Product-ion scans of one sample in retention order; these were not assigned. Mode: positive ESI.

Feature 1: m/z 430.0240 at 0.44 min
dominant (> 40 %):
372.0659	196.0341
intermediate (10–40 %):
221.0031	104.9925	373.0699	116.9926
minor (≤ 10 %):
103.0617	197.0376	98.0063	358.7393	59.0746	163.2083	266.7462	100.0801

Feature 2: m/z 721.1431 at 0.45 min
dominant (> 40 %):
372.0661	196.0342
intermediate (10–40 %):
221.0027	373.0687	104.9924
minor (≤ 10 %):
116.9924	197.0376	166.0204	112.8681	484.2998	121.0141	75.9457	74.9573

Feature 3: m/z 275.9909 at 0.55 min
dominant (> 40 %):
196.0342
intermediate (10–40 %):
275.9907	197.0374
minor (≤ 10 %):
80.9483	130.0500	82.9453

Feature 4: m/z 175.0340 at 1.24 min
dominant (> 40 %):
125.0025	128.9507	106.9921	158.0027
intermediate (10–40 %):
146.9613	175.0341	135.9451	55.9351	129.0910	72.0814	97.0079	88.9688	107.9508	126.9553

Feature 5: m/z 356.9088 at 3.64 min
dominant (> 40 %):
90.9770	220.9342
intermediate (10–40 %):
288.9216	80.9483
minor (≤ 10 %):
164.9202	119.8700	248.1691	209.8656	239.2371	53.8991

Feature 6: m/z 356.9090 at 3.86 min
dominant (> 40 %):
90.9771	220.9344
intermediate (10–40 %):
288.9211
minor (≤ 10 %):
96.9220	164.9206	82.9456	333.8566	253.0904	80.9485	101.0994	78.0450	82.9352	74.0971	91.8890

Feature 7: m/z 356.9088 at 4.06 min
dominant (> 40 %):
90.9771	220.9344
intermediate (10–40 %):
288.9212
minor (≤ 10 %):
80.9484	96.9222	355.2702	229.7878	316.7528	138.0209	224.1520	75.0498	207.1338	276.3298	164.1279

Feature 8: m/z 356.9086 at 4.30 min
dominant (> 40 %):
90.9770	220.9341
intermediate (10–40 %):
288.9215	288.0687	80.9484
minor (≤ 10 %):
167.0852	209.9045	345.4296	185.9008	61.9578	137.9185	82.9454	117.9266	72.0220

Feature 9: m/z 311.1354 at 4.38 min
dominant (> 40 %):
311.1352	124.9376
intermediate (10–40 %):
98.9845	199.0104	90.9771	80.9484	265.2162	96.9222	248.9005	106.9508	156.0767
minor (≤ 10 %):
128.9535	300.3398	160.0442

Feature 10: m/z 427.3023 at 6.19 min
dominant (> 40 %):
427.3026
intermediate (10–40 %):
90.9770	80.9483
minor (≤ 10 %):
96.9220	330.8429	176.1461	83.0861	291.3642	161.2048	95.9665	68.0609	82.9451	64.9290	55.0172

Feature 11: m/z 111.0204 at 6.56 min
dominant (> 40 %):
87.0045	88.0047	97.0099
intermediate (10–40 %):
89.0024	98.0078	70.0659	77.9995
minor (≤ 10 %):
96.0097	69.0455	72.9378	93.0454	83.0612	61.0228	58.0461

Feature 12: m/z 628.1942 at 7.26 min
dominant (> 40 %):
355.0694	91.0577	223.0633	285.0092	73.0474	299.0615
intermediate (10–40 %):
371.1007	356.0697	225.0423	359.0275	167.0554	268.9778	297.0814	300.0627

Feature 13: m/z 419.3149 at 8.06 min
dominant (> 40 %):
149.0232	71.0861
intermediate (10–40 %):
85.1017	57.0706	150.0265
minor (≤ 10 %):
72.0896	110.0714	195.7865	86.1050	50.9338

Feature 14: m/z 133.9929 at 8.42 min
dominant (> 40 %):
90.0011	51.9407	71.0297	99.0062
intermediate (10–40 %):
119.9509	83.9303	91.0010	119.9572	123.9644	89.0025	85.9459	117.9596	100.0062	64.9279

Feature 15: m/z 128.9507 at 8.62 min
dominant (> 40 %):
87.0045	113.9639
minor (≤ 10 %):
96.0097	77.9993	86.0068	111.9686	97.0079	84.0812	88.9530

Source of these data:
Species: Homo sapiens
Instrument: Q Exactive
Material: blood plasma
Study: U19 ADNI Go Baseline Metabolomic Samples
